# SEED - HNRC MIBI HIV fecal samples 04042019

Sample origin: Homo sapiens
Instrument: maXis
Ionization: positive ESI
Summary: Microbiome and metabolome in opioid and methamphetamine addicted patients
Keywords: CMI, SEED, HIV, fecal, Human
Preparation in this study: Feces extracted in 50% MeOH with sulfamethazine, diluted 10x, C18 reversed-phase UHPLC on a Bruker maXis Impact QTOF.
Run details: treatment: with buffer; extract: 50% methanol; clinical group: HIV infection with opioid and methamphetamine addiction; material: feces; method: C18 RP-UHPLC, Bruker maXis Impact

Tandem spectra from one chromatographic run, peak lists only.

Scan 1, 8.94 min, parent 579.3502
579.350, Intensität 100
121.067, Intensität 2
233.189, Intensität 2
407.203, Intensität 1
271.154, Intensität 1
559.479, Intensität 1
277.220, Intensität 1
135.116, Intensität 1

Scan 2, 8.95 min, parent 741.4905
741.490, Intensität 100
599.429, Intensität 6
601.429, Intensität 2
600.435, Intensität 1
671.026, Intensität 1
306.281, Intensität 1

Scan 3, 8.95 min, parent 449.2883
449.287, Intensität 100
187.038, Intensität 33
184.888, Intensität 11
447.280, Intensität 5

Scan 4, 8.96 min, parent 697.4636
697.465, Intensität 100
694.580, Intensität 1
306.274, Intensität 1

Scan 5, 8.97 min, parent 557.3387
557.336, Intensität 100
184.887, Intensität 2
507.284, Intensität 2
551.317, Intensität 2
463.271, Intensität 1
121.064, Intensität 1
345.160, Intensität 1
135.082, Intensität 1
165.090, Intensität 1
522.269, Intensität 1

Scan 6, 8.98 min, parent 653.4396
653.439, Intensität 100
340.194, Intensität 1
515.476, Intensität 1
355.267, Intensität 1

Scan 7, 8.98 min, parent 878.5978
878.597, Intensität 100
254.212, Intensität 1
875.579, Intensität 1
255.217, Intensität 1
611.504, Intensität 1
858.617, Intensität 1
876.564, Intensität 1
857.630, Intensität 1
133.084, Intensität 1

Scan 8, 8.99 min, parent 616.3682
540.006, Intensität 100
616.371, Intensität 88
475.992, Intensität 47
393.971, Intensität 40
477.991, Intensität 34
558.011, Intensität 33
262.251, Intensität 26
413.979, Intensität 20
331.950, Intensität 20
455.985, Intensität 19

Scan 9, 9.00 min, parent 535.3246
535.324, Intensität 100
282.281, Intensität 9
463.259, Intensität 4
233.192, Intensität 3
495.300, Intensität 2
142.028, Intensität 2
397.380, Intensität 2
80.948, Intensität 2
184.887, Intensität 2
507.298, Intensität 2

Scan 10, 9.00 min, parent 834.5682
834.570, Intensität 100
254.212, Intensität 1
831.563, Intensität 1
776.538, Intensität 1
255.216, Intensität 1
832.540, Intensität 1
177.112, Intensität 1
814.578, Intensität 1

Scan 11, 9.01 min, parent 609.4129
609.413, Intensität 100
327.229, Intensität 11
184.889, Intensität 7
329.245, Intensität 6
328.230, Intensität 5
115.087, Intensität 4

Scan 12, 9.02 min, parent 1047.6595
1047.657, Intensität 100
589.511, Intensität 4
278.225, Intensität 4
552.540, Intensität 3
342.814, Intensität 3

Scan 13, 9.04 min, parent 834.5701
834.569, Intensität 100
776.548, Intensität 6
830.555, Intensität 3
711.414, Intensität 2
777.547, Intensität 2
831.548, Intensität 2
254.217, Intensität 1

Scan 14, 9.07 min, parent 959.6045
959.606, Intensität 100
133.088, Intensität 2
956.658, Intensität 1
611.498, Intensität 1
955.654, Intensität 1
790.546, Intensität 1

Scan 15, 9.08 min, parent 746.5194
746.519, Intensität 100
164.921, Intensität 1
743.506, Intensität 1

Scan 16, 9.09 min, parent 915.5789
915.580, Intensität 100
164.922, Intensität 1
913.657, Intensität 1
592.054, Intensität 1
912.607, Intensität 1
87.049, Intensität 1
184.071, Intensität 1
746.515, Intensität 1

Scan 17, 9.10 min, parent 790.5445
790.545, Intensität 100
164.919, Intensität 8
184.074, Intensität 5
611.500, Intensität 3
233.174, Intensität 3
619.484, Intensität 3
589.516, Intensität 3
786.513, Intensität 2

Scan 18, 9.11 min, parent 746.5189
746.519, Intensität 100
493.311, Intensität 1
184.074, Intensität 1
611.497, Intensität 1
144.075, Intensität 1
124.081, Intensität 1
164.921, Intensität 1
255.210, Intensität 1
304.841, Intensität 1
346.794, Intensität 1

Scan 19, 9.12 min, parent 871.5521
871.554, Intensität 100
164.921, Intensität 1
142.937, Intensität 1
268.275, Intensität 1
611.504, Intensität 1
115.076, Intensität 1

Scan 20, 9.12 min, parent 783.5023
783.503, Intensität 100
524.508, Intensität 12
177.111, Intensität 9
611.504, Intensität 8
148.001, Intensität 6
465.284, Intensität 6
617.478, Intensität 5
618.490, Intensität 5
612.503, Intensität 5
525.498, Intensität 5

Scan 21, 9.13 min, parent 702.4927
702.493, Intensität 100
449.284, Intensität 1
339.179, Intensität 1

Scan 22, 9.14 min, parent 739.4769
739.476, Intensität 100
164.920, Intensität 7
736.535, Intensität 6
737.531, Intensität 4
329.158, Intensität 2
254.210, Intensität 1

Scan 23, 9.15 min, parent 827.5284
827.528, Intensität 100
566.547, Intensität 2
567.562, Intensität 1
741.450, Intensität 1
587.083, Intensität 1

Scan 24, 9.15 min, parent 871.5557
871.555, Intensität 100
611.530, Intensität 5
164.921, Intensität 4
611.489, Intensität 3
268.280, Intensität 3
133.088, Intensität 3
590.508, Intensität 3

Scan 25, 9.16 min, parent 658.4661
658.466, Intensität 100
405.259, Intensität 1
357.280, Intensität 1
364.245, Intensität 1

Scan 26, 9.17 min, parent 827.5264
827.529, Intensität 100
566.553, Intensität 5
567.554, Intensität 1
222.880, Intensität 1
164.923, Intensität 1
741.449, Intensität 1

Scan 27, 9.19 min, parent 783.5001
783.501, Intensität 100
464.283, Intensität 3
465.289, Intensität 2
697.438, Intensität 1
524.505, Intensität 1
184.074, Intensität 1
612.515, Intensität 1
339.272, Intensität 1
611.513, Intensität 1
698.433, Intensität 1

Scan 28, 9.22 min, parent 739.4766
739.476, Intensität 100
736.543, Intensität 3
737.536, Intensität 1
164.921, Intensität 1
306.276, Intensität 1
611.502, Intensität 1
463.263, Intensität 1
327.229, Intensität 1

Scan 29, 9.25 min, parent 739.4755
739.476, Intensität 100
164.921, Intensität 4
611.498, Intensität 4
653.405, Intensität 3
308.299, Intensität 2
737.538, Intensität 2
736.523, Intensität 2

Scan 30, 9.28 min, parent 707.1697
707.170, Intensität 100
357.068, Intensität 7
356.071, Intensität 5
355.074, Intensität 4
277.217, Intensität 4
281.051, Intensität 4
223.064, Intensität 4
268.001, Intensität 3
431.093, Intensität 3
224.063, Intensität 3

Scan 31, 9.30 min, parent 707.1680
707.168, Intensität 100
355.068, Intensität 10
356.073, Intensität 5
281.051, Intensität 5
285.013, Intensität 4
283.046, Intensität 4
341.020, Intensität 3
282.054, Intensität 3
361.029, Intensität 3
589.515, Intensität 3

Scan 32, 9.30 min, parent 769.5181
769.523, Intensität 100
767.518, Intensität 4
708.173, Intensität 3
284.811, Intensität 3
599.461, Intensität 3
145.102, Intensität 3
233.187, Intensität 3

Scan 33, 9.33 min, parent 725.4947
725.496, Intensität 100
611.490, Intensität 2
589.514, Intensität 2
327.230, Intensität 2
611.531, Intensität 2
723.482, Intensität 2

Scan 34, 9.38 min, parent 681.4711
681.469, Intensität 100
538.518, Intensität 20
539.527, Intensität 7
679.554, Intensität 3
537.513, Intensität 3
326.305, Intensität 2
540.531, Intensität 2
184.890, Intensität 2
284.816, Intensität 2
678.517, Intensität 1

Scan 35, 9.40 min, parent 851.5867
851.585, Intensität 100
446.717, Intensität 3

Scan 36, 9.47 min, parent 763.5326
763.534, Intensität 100
227.199, Intensität 1
184.071, Intensität 1
242.846, Intensität 1
760.471, Intensität 1
587.554, Intensität 1
184.890, Intensität 1

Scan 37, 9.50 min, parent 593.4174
593.417, Intensität 100
142.939, Intensität 11
591.455, Intensität 5
135.118, Intensität 5
590.516, Intensität 4
311.288, Intensität 4

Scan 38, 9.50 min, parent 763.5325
763.534, Intensität 100
184.076, Intensität 7
284.815, Intensität 5
361.228, Intensität 5
761.502, Intensität 5
683.493, Intensität 5

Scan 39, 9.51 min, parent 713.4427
713.445, Intensität 100
227.202, Intensität 50
414.300, Intensität 28
228.206, Intensität 11
415.308, Intensität 9
677.474, Intensität 9
339.272, Intensität 9
264.269, Intensität 8
321.255, Intensität 4
201.165, Intensität 4

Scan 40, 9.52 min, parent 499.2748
499.276, Intensität 100
229.183, Intensität 13
327.291, Intensität 10
184.889, Intensität 4
80.947, Intensität 4
481.429, Intensität 4

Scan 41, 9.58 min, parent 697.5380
697.538, Intensität 100
414.300, Intensität 18
323.255, Intensität 9
415.304, Intensität 7
339.270, Intensität 5
397.271, Intensität 4
201.167, Intensität 3
321.255, Intensität 3
215.181, Intensität 3
324.261, Intensität 2

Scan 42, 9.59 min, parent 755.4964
719.515, Intensität 100
720.521, Intensität 53
752.545, Intensität 50
753.538, Intensität 32
357.278, Intensität 19
358.287, Intensität 14
697.535, Intensität 14
255.211, Intensität 13
717.499, Intensität 10
419.254, Intensität 9

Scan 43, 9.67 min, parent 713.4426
713.444, Intensität 100
416.316, Intensität 83
341.284, Intensität 36
323.274, Intensität 30
417.319, Intensität 23
414.302, Intensität 9
342.285, Intensität 8
677.474, Intensität 7
306.208, Intensität 6
324.283, Intensität 6

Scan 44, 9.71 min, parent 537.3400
537.340, Intensität 100
282.278, Intensität 14
142.939, Intensität 3
299.308, Intensität 2
499.272, Intensität 2
281.293, Intensität 2
142.026, Intensität 2
283.282, Intensität 2
535.331, Intensität 1
199.096, Intensität 1

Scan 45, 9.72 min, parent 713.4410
713.444, Intensität 100
416.318, Intensität 24
414.299, Intensität 12
341.283, Intensität 10
323.271, Intensität 7
339.267, Intensität 7
710.515, Intensität 6
677.472, Intensität 6
679.494, Intensität 5
417.321, Intensität 4

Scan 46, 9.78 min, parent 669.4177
669.419, Intensität 100
414.293, Intensität 3
342.774, Intensität 2
147.118, Intensität 2
666.493, Intensität 2
184.891, Intensität 2
80.948, Intensität 1
667.481, Intensität 1
215.177, Intensität 1

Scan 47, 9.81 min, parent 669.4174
669.419, Intensität 100
553.391, Intensität 3
666.496, Intensität 3
414.297, Intensität 2
339.266, Intensität 2
226.956, Intensität 2
666.638, Intensität 1

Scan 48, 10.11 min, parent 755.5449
755.545, Intensität 100
723.494, Intensität 6
627.429, Intensität 5
699.490, Intensität 5
700.501, Intensität 4
717.506, Intensität 3
269.253, Intensität 2
587.491, Intensität 2
753.558, Intensität 2
628.439, Intensität 2

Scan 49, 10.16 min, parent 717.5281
714.453, Intensität 100
717.530, Intensität 52
715.445, Intensität 43
414.306, Intensität 15
415.308, Intensität 10
683.527, Intensität 10
657.499, Intensität 10
339.267, Intensität 6
497.281, Intensität 5
713.442, Intensität 5

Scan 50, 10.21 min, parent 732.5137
732.515, Intensität 100
476.274, Intensität 10
477.280, Intensität 4
414.301, Intensität 3
454.292, Intensität 2
415.300, Intensität 2
669.424, Intensität 1
718.542, Intensität 1
478.275, Intensität 1
661.511, Intensität 1

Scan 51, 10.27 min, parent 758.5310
758.532, Intensität 100
476.277, Intensität 10
477.282, Intensität 3
701.495, Intensität 2
756.518, Intensität 2

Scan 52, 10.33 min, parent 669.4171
669.419, Intensität 100
414.299, Intensität 2
339.281, Intensität 1
233.230, Intensität 1
268.191, Intensität 1
280.266, Intensität 1
106.051, Intensität 1
667.466, Intensität 1
251.237, Intensität 1
667.782, Intensität 1

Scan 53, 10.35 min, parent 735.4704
699.494, Intensität 100
700.498, Intensität 46
677.514, Intensität 19
419.255, Intensität 14
701.496, Intensität 11
80.949, Intensität 8
735.478, Intensität 6
678.517, Intensität 6
669.422, Intensität 5
702.503, Intensität 4

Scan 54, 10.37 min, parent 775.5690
775.569, Intensität 100
355.069, Intensität 2
657.521, Intensität 2
772.571, Intensität 1
226.954, Intensität 1
773.602, Intensität 1
371.104, Intensität 1
429.083, Intensität 1
281.050, Intensität 1
223.060, Intensität 1

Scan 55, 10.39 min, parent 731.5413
731.543, Intensität 100
699.494, Intensität 4
419.255, Intensität 3
700.495, Intensität 1
729.424, Intensität 1
677.506, Intensität 1
420.257, Intensität 1
675.492, Intensität 1
687.452, Intensität 1
729.551, Intensität 1

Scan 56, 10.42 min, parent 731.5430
731.543, Intensität 100
699.491, Intensität 6
419.255, Intensität 3
729.414, Intensität 2
216.922, Intensität 2
700.493, Intensität 1
729.582, Intensität 1
729.519, Intensität 1
669.417, Intensität 1
420.250, Intensität 1

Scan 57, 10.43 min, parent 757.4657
757.470, Intensität 100
699.487, Intensität 16
419.261, Intensität 13
701.521, Intensität 7
703.523, Intensität 5
700.492, Intensität 4
216.925, Intensität 4
725.517, Intensität 4
80.948, Intensität 3
415.194, Intensität 3

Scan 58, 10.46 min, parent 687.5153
687.517, Intensität 100
685.427, Intensität 2
684.522, Intensität 1
629.443, Intensität 1
630.448, Intensität 1
685.555, Intensität 1

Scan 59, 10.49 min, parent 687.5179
687.515, Intensität 100
685.432, Intensität 17
685.557, Intensität 12
629.455, Intensität 10
80.949, Intensität 5
684.523, Intensität 4
216.922, Intensität 3
630.457, Intensität 3
158.966, Intensität 3
218.926, Intensität 3

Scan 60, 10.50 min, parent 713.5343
713.535, Intensität 100
674.484, Intensität 5
673.482, Intensität 4
675.492, Intensität 2
216.922, Intensität 2
676.501, Intensität 1
419.258, Intensität 1
711.173, Intensität 1
630.471, Intensität 1
652.503, Intensität 1

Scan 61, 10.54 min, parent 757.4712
757.470, Intensität 100
701.513, Intensität 8
699.493, Intensität 6
700.494, Intensität 3
702.515, Intensität 2

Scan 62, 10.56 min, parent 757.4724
757.471, Intensität 100
701.508, Intensität 7
699.492, Intensität 6
719.524, Intensität 4
702.508, Intensität 4
700.500, Intensität 3
720.516, Intensität 3
754.557, Intensität 3
419.263, Intensität 2
703.511, Intensität 2

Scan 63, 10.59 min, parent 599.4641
599.464, Intensität 100
597.336, Intensität 4
90.977, Intensität 3
226.950, Intensität 2
158.966, Intensität 2
597.505, Intensität 2

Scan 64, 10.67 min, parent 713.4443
713.444, Intensität 100
587.505, Intensität 8
216.924, Intensität 6
588.504, Intensität 3
226.953, Intensität 2

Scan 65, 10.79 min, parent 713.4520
713.444, Intensität 100
675.494, Intensität 39
676.499, Intensität 15
653.516, Intensität 10
80.948, Intensität 5
414.302, Intensität 5
419.256, Intensität 5
677.498, Intensität 4
654.517, Intensität 4
415.305, Intensität 3

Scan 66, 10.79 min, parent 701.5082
701.508, Intensität 100
419.255, Intensität 39
420.258, Intensität 9
327.232, Intensität 5
355.069, Intensität 3
281.054, Intensität 2
401.242, Intensität 2
402.244, Intensität 2

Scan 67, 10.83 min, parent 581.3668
581.366, Intensität 100
199.090, Intensität 1
282.284, Intensität 1
155.066, Intensität 1
183.103, Intensität 1

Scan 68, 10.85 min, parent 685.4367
685.437, Intensität 100

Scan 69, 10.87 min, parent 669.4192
669.420, Intensität 100
667.395, Intensität 1
498.276, Intensität 1

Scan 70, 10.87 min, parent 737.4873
701.510, Intensität 100
702.512, Intensität 46
679.526, Intensität 21
80.949, Intensität 14
675.499, Intensität 12
703.513, Intensität 11
676.503, Intensität 9
419.255, Intensität 9
737.488, Intensität 7
680.535, Intensität 7

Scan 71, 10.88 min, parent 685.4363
685.436, Intensität 100
685.535, Intensität 1

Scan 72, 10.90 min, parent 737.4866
701.507, Intensität 100
702.510, Intensität 34
679.529, Intensität 21
80.947, Intensität 18
703.519, Intensität 14
676.487, Intensität 13
675.492, Intensität 12
669.427, Intensität 10
680.526, Intensität 9
670.614, Intensität 9

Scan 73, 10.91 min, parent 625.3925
622.029, Intensität 100
625.393, Intensität 82
623.032, Intensität 22
540.006, Intensität 13
558.019, Intensität 4
475.993, Intensität 4
455.989, Intensität 3
541.013, Intensität 3
477.990, Intensität 3
413.983, Intensität 2

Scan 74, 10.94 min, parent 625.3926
622.030, Intensität 100
625.392, Intensität 70
623.033, Intensität 27
540.007, Intensität 12
477.993, Intensität 4
475.993, Intensität 4
558.018, Intensität 3
541.005, Intensität 2
393.974, Intensität 2
331.953, Intensität 2

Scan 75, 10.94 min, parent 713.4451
713.446, Intensität 100
216.925, Intensität 2

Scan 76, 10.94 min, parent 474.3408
474.341, Intensität 100
208.045, Intensität 19
471.325, Intensität 6

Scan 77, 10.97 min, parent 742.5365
742.535, Intensität 100
460.282, Intensität 19
461.287, Intensität 6
671.615, Intensität 3
701.511, Intensität 1
462.285, Intensität 1
702.517, Intensität 1

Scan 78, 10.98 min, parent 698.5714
416.317, Intensität 100
341.285, Intensität 56
323.272, Intensität 42
417.321, Intensität 30
342.286, Intensität 13
324.277, Intensität 11
149.132, Intensität 8
163.146, Intensität 8
177.163, Intensität 6
177.129, Intensität 6

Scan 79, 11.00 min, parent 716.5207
716.521, Intensität 100
713.444, Intensität 36
460.282, Intensität 23
714.449, Intensität 21
461.284, Intensität 7
714.355, Intensität 1
462.291, Intensität 1

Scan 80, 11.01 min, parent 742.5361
742.537, Intensität 100
460.283, Intensität 23
461.286, Intensität 9
671.615, Intensität 4
701.519, Intensität 3
670.602, Intensität 1
672.614, Intensität 1

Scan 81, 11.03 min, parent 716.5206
716.518, Intensität 100
713.446, Intensität 76
714.449, Intensität 37
460.282, Intensität 26
461.287, Intensität 8
462.295, Intensität 2
460.227, Intensität 2
713.361, Intensität 2

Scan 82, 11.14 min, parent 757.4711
757.470, Intensität 100
216.923, Intensität 6
226.953, Intensität 5
641.508, Intensität 3
615.495, Intensität 3

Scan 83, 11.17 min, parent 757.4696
757.472, Intensität 100
226.953, Intensität 9
216.923, Intensität 5

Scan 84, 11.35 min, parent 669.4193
669.419, Intensität 100
327.225, Intensität 4
609.483, Intensität 2
610.490, Intensität 2
158.963, Intensität 1
603.494, Intensität 1
226.953, Intensität 1

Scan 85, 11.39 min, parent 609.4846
327.227, Intensität 100
609.490, Intensität 41
328.230, Intensität 24
226.953, Intensität 6
345.242, Intensität 5
64.981, Intensität 5

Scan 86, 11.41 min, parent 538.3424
282.280, Intensität 100
538.344, Intensität 62
283.282, Intensität 22
299.307, Intensität 18
281.296, Intensität 14
300.308, Intensität 4
254.250, Intensität 3
256.262, Intensität 2
284.288, Intensität 2

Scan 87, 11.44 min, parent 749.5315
703.525, Intensität 100
704.529, Intensität 54
419.253, Intensität 18
705.532, Intensität 10
420.258, Intensität 3
669.418, Intensität 2

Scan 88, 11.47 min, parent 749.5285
703.527, Intensität 100
704.528, Intensität 39
419.257, Intensität 14
705.527, Intensität 13
226.951, Intensität 7
420.256, Intensität 5
669.427, Intensität 5

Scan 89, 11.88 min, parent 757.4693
757.472, Intensität 100

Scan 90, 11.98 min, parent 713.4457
713.446, Intensität 100
711.439, Intensität 2
